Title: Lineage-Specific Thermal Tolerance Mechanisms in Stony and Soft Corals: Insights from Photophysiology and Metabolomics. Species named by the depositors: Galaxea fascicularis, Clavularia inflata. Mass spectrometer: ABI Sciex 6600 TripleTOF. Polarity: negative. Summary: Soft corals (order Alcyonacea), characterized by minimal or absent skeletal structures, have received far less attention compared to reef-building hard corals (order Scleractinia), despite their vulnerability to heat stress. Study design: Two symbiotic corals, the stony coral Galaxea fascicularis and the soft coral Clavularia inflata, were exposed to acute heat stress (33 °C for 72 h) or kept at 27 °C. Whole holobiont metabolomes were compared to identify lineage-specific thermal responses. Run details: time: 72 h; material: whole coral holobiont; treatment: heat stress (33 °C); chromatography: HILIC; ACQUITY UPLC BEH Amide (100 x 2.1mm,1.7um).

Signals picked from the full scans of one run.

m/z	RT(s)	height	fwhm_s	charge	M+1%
193.036	203	5.8e5	7	-	-
140.047	203	5.2e5	71	-	-
85.029	204	7.5e6	8	1	4
292.961	204	1.3e6	9	-	-
258.955	204	7.6e5	3	-	-
257.015	204	7.3e5	9	-	-
213.997	204	7.2e5	5	-	-
272.993	204	5.2e5	9	-	-
87.020	205	6.6e6	16	-	-
120.057	205	2.4e6	56	-	-
907.571	205	1.8e6	4	1	60
164.047	205	7.8e5	82	-	-
966.643	205	5.6e5	4	-	-
893.556	205	7.7e5	3	1	45
199.010	205	6.1e5	11	-	-
879.540	206	1.7e6	3	1	44
494.222	206	1.4e6	9	1	32
155.020	206	5.4e5	10	-	-
450.336	207	5.2e6	3	1	22
82.041	207	5.0e6	4	-	-
229.181	207	6.9e5	3	-	-
119.036	208	1.9e6	118	-	-
230.024	208	8.6e5	4	-	-
146.036	208	5.5e5	71	-	-
436.320	209	9.2e5	3	-	-
110.036	209	6.1e6	220	-	-
226.083	209	7.9e5	4	-	-
453.265	210	2.5e6	4	1	32
259.013	210	1.9e6	4	-	-
421.239	210	9.9e5	4	1	33
737.459	210	9.2e5	4	2	81
912.606	211	1.5e6	5	1	59
725.376	211	1.1e6	3	1	45
422.304	211	6.2e5	3	-	-
672.412	211	7.9e5	3	-	-
82.041	212	5.4e6	7	-	-
97.041	212	1.6e6	66	-	-
94.981	213	7.4e6	3	-	-
112.015	213	3.6e6	3	-	-
79.957	213	2.0e6	3	-	-
199.988	213	1.2e6	99	-	-
156.001	213	1.5e6	5	-	-
699.360	213	1.5e6	4	1	51
136.991	213	1.4e6	5	-	-
212.948	213	1.3e6	5	-	-
214.945	213	7.3e5	4	-	-
208.000	213	6.8e5	64	-	-
80.002	213	5.3e5	72	-	-
236.992	214	3.8e6	9	1	17
115.051	214	2.7e6	218	-	-
332.993	214	1.7e6	3	-	-
252.970	214	1.3e6	5	-	-
73.041	214	8.9e5	183	-	-
332.981	214	8.2e5	3	-	-
264.036	214	7.9e5	3	-	-
280.014	214	5.4e5	3	-	-
78.035	214	5.4e5	3	-	-
394.982	214	5.4e5	7	-	-
318.995	214	5.1e5	5	-	-
677.375	215	1.0e6	5	-	-
341.064	215	7.1e5	5	-	-
87.020	215	6.1e6	4	-	-
469.402	215	1.5e6	3	-	-
653.376	216	1.3e6	3	1	34
467.386	216	9.4e5	3	-	-
159.906	216	5.4e5	8	-	-
671.329	217	6.1e6	3	1	32
415.146	217	4.3e6	3	1	22
182.930	217	2.2e6	7	-	-
168.034	217	1.3e6	3	-	-
731.350	217	1.3e6	3	-	-
209.949	217	1.2e6	5	-	-
73.029	217	9.2e5	54	-	-
218.033	217	5.8e5	32	-	-
325.108	217	5.4e6	4	1	13
82.041	217	5.1e6	4	-	-
455.386	217	4.8e6	3	1	29
709.323	217	4.2e6	3	1	36
82.030	217	3.9e6	5	-	-
397.135	217	3.9e6	3	1	18
155.911	217	2.6e6	9	-	-
151.026	217	2.4e6	5	-	-
733.366	217	2.2e6	3	1	42
707.306	217	2.2e6	4	1	37
157.908	217	1.8e6	10	-	-
465.370	217	1.5e6	3	-	-
184.927	217	1.2e6	7	-	-
78.919	217	1.1e6	27	-	-
275.202	217	1.1e6	4	-	-
132.886	217	1.1e6	8	-	-
509.233	217	6.6e5	4	-	-
93.046	217	6.5e5	38	-	-
564.367	218	5.3e6	3	1	30
113.024	218	1.5e6	66	-	-
704.451	218	1.2e6	4	1	32
449.304	218	1.0e6	3	-	-
333.073	218	9.1e5	11	-	-
241.119	219	3.7e6	3	1	11
599.359	219	9.6e5	3	-	-
583.382	219	6.5e5	3	-	-
